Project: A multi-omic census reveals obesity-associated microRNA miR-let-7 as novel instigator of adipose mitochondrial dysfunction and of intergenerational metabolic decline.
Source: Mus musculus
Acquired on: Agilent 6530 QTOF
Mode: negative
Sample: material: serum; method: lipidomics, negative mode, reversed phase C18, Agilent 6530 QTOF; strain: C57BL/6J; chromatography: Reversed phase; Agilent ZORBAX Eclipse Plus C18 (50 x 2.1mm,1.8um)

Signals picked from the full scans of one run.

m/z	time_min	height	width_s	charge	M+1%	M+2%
666.426	2.79	1.7e3	7	-	-	-
1013.671	2.79	1.6e3	4	1	59	-
875.467	2.79	1.5e3	4	1	69	-
433.329	2.79	1.4e3	8	-	-	-
787.445	2.79	1.4e3	3	1	48	-
460.220	2.79	1.2e3	3	-	-	-
989.671	2.79	1.2e3	4	1	66	-
1123.668	2.79	1.1e3	4	-	-	-
1041.666	2.79	1.1e3	3	-	-	-
677.454	2.80	2.5e3	4	1	47	-
412.214	2.80	2.4e3	7	1	39	-
328.385	2.80	2.3e3	4	-	-	-
735.464	2.80	1.8e3	5	-	-	-
473.263	2.80	1.8e3	4	-	-	-
541.220	2.80	1.4e3	6	-	-	-
985.452	2.80	1.3e3	5	-	-	-
759.456	2.80	1.2e3	4	-	-	-
655.246	2.80	1.2e3	6	-	-	-
461.221	2.81	2.0e3	5	-	-	-
527.249	2.81	1.4e3	5	-	-	-
419.220	2.81	1.3e3	6	-	-	-
907.673	2.81	1.2e3	4	-	-	-
171.101	2.81	1.1e3	6	-	-	-
171.137	2.81	1.1e3	7	-	-	-
463.210	2.82	2.9e3	6	1	37	-
388.213	2.82	2.4e3	6	-	-	-
277.193	2.82	1.9e3	11	-	-	-
931.673	2.82	1.8e3	4	1	47	-
851.467	2.82	1.6e3	5	1	47	-
469.267	2.82	1.5e3	6	-	-	-
763.444	2.82	1.2e3	5	-	-	-
545.214	2.82	1.1e3	5	-	-	-
358.996	2.82	1.2e3	4	-	-	-
321.000	2.82	1.2e3	5	-	-	-
823.487	2.82	1.1e3	6	-	-	-
644.370	2.82	1.1e3	3	-	-	-
689.427	2.83	1.7e3	4	-	-	-
473.272	2.83	1.5e3	3	-	-	-
625.232	2.83	1.3e3	5	-	-	-
690.426	2.83	1.2e3	4	-	-	-
371.221	2.83	1.2e3	6	-	-	-
543.227	2.84	1.5e3	5	-	-	-
668.414	2.84	1.4e3	10	-	-	-
475.209	2.84	1.2e3	5	-	-	-
729.457	2.85	1.6e3	7	1	42	-
319.233	2.85	1.3e3	26	-	-	-
221.015	2.85	1.0e3	8	-	-	-
389.292	2.86	2.3e3	41	-	-	-
627.020	2.86	1.9e3	11	-	-	-
422.145	2.86	1.7e3	8	-	-	-
431.234	2.86	1.7e3	4	-	-	-
195.085	2.87	1.2e3	4	-	-	-
493.341	2.88	1.1e3	5	-	-	-
419.239	2.89	1.5e3	3	-	-	-
709.021	2.90	1.2e3	8	-	-	-
456.997	2.91	1.4e3	20	-	-	-
551.035	2.92	2.3e3	10	-	-	-
373.014	2.92	1.4e3	11	-	-	-
423.153	2.93	1.5e3	10	-	-	-
703.004	2.93	1.1e3	9	-	-	-
633.037	2.93	1.1e3	9	-	-	-
508.358	2.94	2.0e3	7	1	45	-
636.424	2.95	1.4e3	8	-	-	-
146.973	2.95	1.3e3	8	-	-	-
101.936	2.95	1.1e3	10	-	-	-
490.284	2.96	1.9e3	37	-	-	-
574.414	2.96	1.3e3	7	-	-	-
291.010	2.96	2.1e3	13	-	-	-
305.225	2.96	1.9e3	3	-	-	-
624.388	2.96	1.3e3	6	-	-	-
445.328	2.96	1.3e3	3	-	-	-
358.997	2.96	1.3e3	11	-	-	-
685.435	2.97	1.9e3	7	1	51	-
311.172	2.97	1.4e3	6	-	-	-
423.146	2.97	1.3e3	6	-	-	-
388.032	2.97	1.3e3	18	-	-	-
576.430	2.97	1.2e3	8	-	-	-
381.235	2.98	1.4e3	14	-	-	-
737.513	2.98	1.1e3	4	-	-	-
735.219	2.99	1.2e3	9	-	-	-
195.085	2.99	1.1e3	6	-	-	-
277.188	3.00	2.0e3	19	-	-	-
319.243	3.00	1.7e3	3	-	-	-
639.456	3.00	1.6e3	6	-	-	-
557.454	3.00	1.5e3	7	-	-	-
666.254	3.00	1.4e3	8	-	-	-
224.028	3.01	2.7e3	201	-	-	-
401.138	3.01	2.0e3	9	-	-	-
415.308	3.01	1.8e3	196	-	-	-
747.252	3.01	1.7e3	10	1	36	-
493.255	3.01	1.6e3	7	-	-	-
660.236	3.01	1.6e3	7	-	-	-
223.144	3.01	1.5e3	4	-	-	-
735.471	3.01	1.5e3	6	-	-	-
767.444	3.01	1.3e3	8	1	43	-
559.202	3.01	1.3e3	6	-	-	-
325.189	3.01	1.2e3	8	-	-	-
482.152	3.01	1.1e3	14	-	-	-
280.981	3.01	1.1e3	21	-	-	-
937.456	3.01	2.3e3	6	1	51	-
477.200	3.01	1.6e3	6	-	-	-
283.038	3.01	1.6e3	18	-	-	-
943.472	3.01	1.6e3	7	1	62	-
1019.457	3.01	1.4e3	7	1	48	-
687.441	3.01	1.2e3	3	-	-	-
118.972	3.01	1.2e3	18	-	-	-
393.268	3.01	1.1e3	4	-	-	-
715.446	3.01	1.1e3	11	-	-	-
887.662	3.02	2.5e3	4	1	56	-
479.254	3.02	2.4e3	6	1	47	-
422.138	3.02	2.1e3	11	-	-	-
1057.686	3.02	2.1e3	5	1	61	-
597.365	3.02	2.0e3	6	-	-	-
531.254	3.02	1.7e3	6	-	-	-
1133.672	3.02	1.7e3	5	-	-	-
713.437	3.02	1.5e3	5	1	61	-
607.471	3.02	1.5e3	4	-	-	-
689.468	3.02	1.3e3	4	-	-	-
735.463	3.02	1.3e3	10	-	-	-
377.095	3.02	1.2e3	11	-	-	-
653.216	3.02	1.2e3	8	-	-	-
455.113	3.02	1.2e3	17	-	-	-
549.430	3.02	1.2e3	4	-	-	-
1171.896	3.02	1.1e3	3	1	67	-
1089.898	3.02	1.1e3	4	1	87	-
517.220	3.03	2.6e3	6	1	28	34
449.252	3.03	2.4e3	7	1	35	-
555.219	3.03	1.8e3	7	-	-	-
395.203	3.03	1.8e3	3	-	-	-
675.462	3.03	1.4e3	4	-	-	-
146.978	3.03	1.3e3	8	-	-	-
1139.685	3.03	1.3e3	5	1	55	-
599.220	3.03	1.3e3	7	-	-	-
931.437	3.03	1.2e3	5	-	-	-
321.005	3.03	1.1e3	43	-	-	-
613.257	3.03	1.1e3	6	-	-	-
355.202	3.03	1.1e3	3	-	-	-
1247.886	3.03	1.1e3	3	1	72	-
618.456	3.03	1.1e3	4	-	-	-
454.121	3.04	2.4e3	8	-	-	-
812.682	3.04	2.3e3	5	1	31	-
422.222	3.04	1.8e3	8	-	-	-
352.223	3.04	1.5e3	7	-	-	-
618.348	3.04	1.4e3	4	-	-	-
368.253	3.04	1.4e3	5	-	-	-
146.974	3.04	1.3e3	9	-	-	-
571.213	3.04	1.3e3	3	-	-	-
423.139	3.04	1.2e3	2	-	-	-
378.102	3.04	1.2e3	12	-	-	-
849.433	3.04	1.1e3	4	-	-	-
561.251	3.04	1.1e3	4	-	-	-
405.226	3.05	2.3e3	8	-	-	-
750.534	3.05	1.8e3	7	-	-	-
487.232	3.05	1.8e3	7	-	-	-
253.034	3.05	1.8e3	24	-	-	-
631.433	3.05	1.6e3	5	-	-	-
430.161	3.05	1.6e3	24	-	-	-
403.124	3.05	1.4e3	6	-	-	-
751.517	3.05	1.2e3	3	-	-	-
1134.671	3.05	1.1e3	5	-	-	-
323.223	3.06	2.8e3	8	-	-	-
741.235	3.06	2.3e3	9	-	-	-
375.185	3.06	1.5e3	8	-	-	-
319.239	3.06	1.4e3	7	-	-	-
347.151	3.06	1.0e3	14	-	-	-
823.236	3.06	1.8e3	10	1	41	-
447.347	3.06	1.6e3	12	-	-	-
473.277	3.06	1.2e3	5	-	-	-
365.266	3.06	1.1e3	4	-	-	-
475.223	3.06	1.1e3	5	-	-	-
223.140	3.07	1.5e3	2	-	-	-
441.254	3.07	1.3e3	11	-	-	-
321.002	3.07	1.3e3	3	-	-	-
665.465	3.07	1.2e3	5	-	-	-
469.257	3.08	2.0e3	6	-	-	-
225.011	3.08	1.8e3	11	-	-	-
583.465	3.08	1.5e3	5	1	54	-
655.421	3.08	1.2e3	7	1	55	-
829.253	3.08	1.1e3	11	-	-	-
635.366	3.08	1.1e3	5	-	-	-
641.419	3.09	2.9e3	11	1	48	-
291.202	3.09	2.0e3	29	-	-	-
311.172	3.09	1.3e3	3	-	-	-
242.178	3.10	2.0e3	6	-	-	-
155.003	3.10	1.7e3	13	-	-	-
423.152	3.10	1.6e3	5	-	-	-
157.125	3.10	1.4e3	10	-	-	-
509.333	3.10	1.3e3	5	-	-	-
819.527	3.10	1.2e3	4	-	-	-
171.139	3.10	1.2e3	53	-	-	-
374.994	3.10	1.8e3	24	-	-	-
475.215	3.10	1.3e3	16	-	-	-
209.006	3.10	1.2e3	19	-	-	-
269.090	3.10	1.2e3	2	-	-	-
121.034	3.11	1.7e3	17	-	-	-
197.052	3.11	1.6e3	21	-	-	-
619.392	3.12	1.4e3	8	-	-	-
551.033	3.13	2.1e3	8	-	-	-
422.144	3.13	2.0e3	6	-	-	-
195.087	3.13	1.4e3	2	-	-	-
633.037	3.13	1.3e3	6	-	-	-
101.936	3.13	1.3e3	8	-	-	-
233.031	3.13	1.2e3	10	-	-	-
203.032	3.13	1.1e3	4	-	-	-
627.020	3.14	2.0e3	7	-	-	-
239.094	3.14	1.9e3	4	-	-	-
239.097	3.15	1.8e3	15	-	-	-
217.126	3.15	1.7e3	5	-	-	-
374.998	3.15	1.4e3	3	-	-	-
709.020	3.15	1.2e3	5	-	-	-
589.434	3.15	1.8e3	13	-	-	-
293.246	3.15	1.7e3	9	-	-	-
253.037	3.15	1.4e3	3	-	-	-
352.219	3.15	1.1e3	7	-	-	-
319.232	3.16	1.3e3	13	-	-	-
490.355	3.16	1.1e3	6	-	-	-
493.254	3.17	2.7e3	4	1	26	-
849.252	3.17	1.5e3	10	-	-	-
716.483	3.17	1.2e3	8	-	-	-
269.093	3.17	1.2e3	3	-	-	-
633.484	3.18	2.5e3	3	1	53	-
493.261	3.18	2.2e3	5	1	31	-
335.225	3.18	1.5e3	7	-	-	-
375.182	3.18	1.3e3	13	-	-	-
723.471	3.19	1.8e3	8	-	-	-
776.544	3.19	1.5e3	5	-	-	-
576.431	3.19	1.3e3	5	-	-	-
546.422	3.20	2.3e3	7	1	44	-
557.273	3.20	2.1e3	8	-	-	-
422.135	3.20	2.0e3	12	-	-	-
581.231	3.20	1.9e3	7	1	38	-
780.543	3.20	1.7e3	5	-	-	-
679.233	3.20	1.3e3	9	-	-	-
585.221	3.20	1.2e3	10	-	-	-
543.236	3.20	2.6e3	6	1	32	-
448.238	3.20	2.2e3	6	-	-	-
989.483	3.20	2.1e3	7	1	66	-
670.487	3.20	1.7e3	2	-	-	-
704.388	3.20	1.2e3	5	-	-	-
847.475	3.20	1.1e3	6	-	-	-
378.106	3.20	1.1e3	6	-	-	-
1202.250	3.21	2.9e3	7	1	45	-
475.266	3.21	2.8e3	6	-	-	-
683.464	3.21	2.5e3	5	1	54	-
1135.732	3.21	2.3e3	5	1	77	34
765.468	3.21	1.8e3	4	1	58	48
995.502	3.21	1.7e3	7	1	53	-
1351.948	3.21	1.4e3	4	1	69	-
721.461	3.21	1.4e3	7	1	53	-
403.126	3.21	1.3e3	18	-	-	-
280.980	3.21	1.3e3	4	-	-	-
378.247	3.21	1.3e3	4	-	-	-
602.455	3.21	1.3e3	4	-	-	-
679.437	3.21	1.2e3	3	-	-	-
663.229	3.21	1.1e3	8	-	-	-
587.257	3.21	1.1e3	5	-	-	-
294.182	3.21	1.0e3	36	-	-	-
623.378	3.22	2.7e3	5	1	37	-
505.270	3.22	2.7e3	7	1	44	-
253.035	3.22	2.1e3	10	-	-	-
341.206	3.22	2.0e3	7	-	-	-
601.460	3.22	2.0e3	4	-	-	-
727.492	3.22	1.7e3	4	1	65	-
1211.716	3.22	1.6e3	5	1	83	-
1193.960	3.22	1.6e3	4	1	77	-
378.243	3.22	1.5e3	3	-	-	-
345.264	3.22	1.3e3	7	-	-	-
401.142	3.22	1.3e3	2	-	-	-
1217.731	3.22	1.3e3	5	1	73	-
482.157	3.22	1.2e3	16	-	-	-
644.367	3.22	1.2e3	3	-	-	-
803.467	3.22	1.1e3	5	-	-	-
983.470	3.22	1.1e3	6	-	-	-
779.505	3.22	1.1e3	4	-	-	-
503.216	3.23	1.9e3	6	-	-	-
340.215	3.23	1.4e3	8	-	-	-
388.259	3.23	1.3e3	6	-	-	-
341.266	3.23	1.2e3	9	-	-	-
1275.964	3.23	1.2e3	4	1	83	-
775.496	3.23	1.1e3	10	-	-	-
431.241	3.24	2.7e3	7	-	-	-
625.237	3.24	1.3e3	6	-	-	-
762.531	3.25	1.3e3	4	-	-	-
1071.486	3.25	1.1e3	7	-	-	-
513.247	3.25	1.7e3	7	-	-	-
374.997	3.25	1.3e3	4	-	-	-
171.101	3.25	1.2e3	4	-	-	-
767.250	3.26	2.1e3	9	-	-	-
773.268	3.26	1.9e3	10	-	-	-
715.473	3.26	1.6e3	7	-	-	-
338.239	3.26	1.6e3	10	-	-	-
619.418	3.26	1.1e3	6	-	-	-
377.098	3.26	1.1e3	14	-	-	-
647.417	3.27	1.9e3	7	1	46	-
597.389	3.27	1.8e3	7	1	53	-
361.241	3.27	1.3e3	14	-	-	-
791.493	3.27	1.2e3	9	1	56	-
277.190	3.28	2.1e3	16	-	-	-
449.361	3.29	1.4e3	17	-	-	-
634.470	3.30	1.5e3	5	-	-	-
437.272	3.30	1.9e3	5	-	-	-
291.009	3.30	1.9e3	7	-	-	-
146.975	3.30	1.2e3	22	-	-	-
113.074	3.31	2.4e3	5	-	-	-
197.052	3.31	1.8e3	25	-	-	-
217.126	3.31	1.7e3	5	-	-	-
335.222	3.31	1.6e3	28	-	-	-
490.283	3.31	1.1e3	8	-	-	-
419.242	3.33	2.0e3	16	-	-	-
611.397	3.33	1.2e3	14	-	-	-
160.979	3.33	1.2e3	8	-	-	-
495.368	3.34	2.5e3	6	1	35	-
544.388	3.34	2.2e3	5	1	34	-
269.095	3.34	1.1e3	3	-	-	-
607.424	3.35	2.6e3	5	-	-	-
239.103	3.35	2.2e3	4	-	-	-
790.565	3.35	2.2e3	5	1	54	-
433.256	3.35	1.4e3	12	-	-	-
441.258	3.35	1.2e3	10	-	-	-
495.272	3.36	1.9e3	4	1	32	-
731.473	3.36	1.5e3	7	1	61	34
423.144	3.36	1.4e3	8	-	-	-
233.031	3.36	1.3e3	15	-	-	-
216.938	3.36	1.2e3	26	-	-	-
642.439	3.37	1.3e3	7	-	-	-
671.452	3.38	2.1e3	6	1	69	-
747.466	3.38	1.2e3	9	-	-	-
747.472	3.40	1.2e3	5	-	-	-
171.099	3.41	1.1e3	7	-	-	-
306.030	3.42	2.4e3	91	-	-	-
573.438	3.42	1.2e3	5	-	-	-
202.034	3.42	1.1e3	8	-	-	-
592.436	3.43	1.3e3	4	-	-	-
387.152	3.43	1.1e3	8	-	-	-
335.036	3.44	1.4e3	24	-	-	-
283.040	3.44	1.3e3	6	-	-	-
686.464	3.45	2.3e3	6	-	-	-
489.286	3.45	1.8e3	4	-	-	-
359.000	3.45	1.4e3	33	-	-	-
614.446	3.45	1.1e3	8	-	-	-
638.440	3.46	1.7e3	6	-	-	-
423.151	3.46	1.4e3	8	-	-	-
471.273	3.46	1.3e3	5	-	-	-
456.998	3.47	1.6e3	73	-	-	-
277.185	3.47	1.3e3	5	-	-	-
621.435	3.48	1.2e3	6	-	-	-
401.134	3.48	1.1e3	7	-	-	-
155.004	3.49	1.8e3	43	-	-	-
181.073	3.49	1.5e3	57	-	-	-
538.999	3.49	1.4e3	22	-	-	-
687.460	3.49	1.6e3	12	1	56	-
291.011	3.50	1.9e3	21	-	-	-
255.362	3.50	1.2e3	7	-	-	-
664.455	3.50	1.1e3	7	-	-	-
1370.777	3.51	2.4e3	5	1	86	39
197.054	3.51	1.6e3	4	-	-	-
335.039	3.52	1.2e3	5	-	-	-
703.442	3.53	1.8e3	7	1	34	-
179.057	3.53	1.2e3	9	-	-	-
983.010	3.53	1.2e3	34	-	-	-
118.972	3.53	1.1e3	25	-	-	-
219.009	3.54	1.2e3	7	-	-	-
374.996	3.54	1.7e3	23	-	-	-
659.434	3.54	1.2e3	8	-	-	-
423.147	3.55	1.4e3	4	-	-	-
627.427	3.56	2.0e3	7	-	-	-
377.269	3.56	1.9e3	7	1	31	-
639.411	3.56	1.4e3	5	-	-	-
849.571	3.56	1.1e3	6	1	73	-
457.002	3.58	1.1e3	4	-	-	-
283.035	3.59	1.6e3	3	-	-	-
628.447	3.59	1.3e3	7	-	-	-
513.377	3.59	1.2e3	6	-	-	-
417.318	3.59	1.1e3	7	-	-	-
609.438	3.59	2.0e3	6	1	53	28
423.155	3.59	1.2e3	2	-	-	-
255.369	3.60	1.1e3	5	-	-	-
300.013	3.61	1.4e3	33	-	-	-
430.159	3.61	1.2e3	21	-	-	-
700.480	3.63	2.3e3	7	1	55	-
422.139	3.64	1.8e3	7	-	-	-
630.476	3.64	1.7e3	6	1	48	-
209.008	3.64	1.6e3	82	-	-	-
195.085	3.64	1.2e3	5	-	-	-
983.013	3.64	1.2e3	17	-	-	-
423.316	3.65	1.7e3	5	1	43	-
606.462	3.65	1.6e3	7	-	-	-
422.146	3.65	1.5e3	7	-	-	-
439.287	3.65	1.4e3	8	-	-	-
659.425	3.65	1.1e3	5	-	-	-
444.985	3.65	1.1e3	51	-	-	-
338.238	3.65	1.1e3	22	-	-	-
101.005	3.66	1.9e3	19	-	-	-
362.986	3.66	1.2e3	3	-	-	-
179.060	3.67	1.4e3	10	-	-	-
423.147	3.68	1.3e3	5	-	-	-
305.222	3.68	1.9e3	10	-	-	-
227.207	3.68	1.4e3	4	-	-	-
792.547	3.68	1.4e3	5	1	61	-
375.181	3.68	1.1e3	22	-	-	-
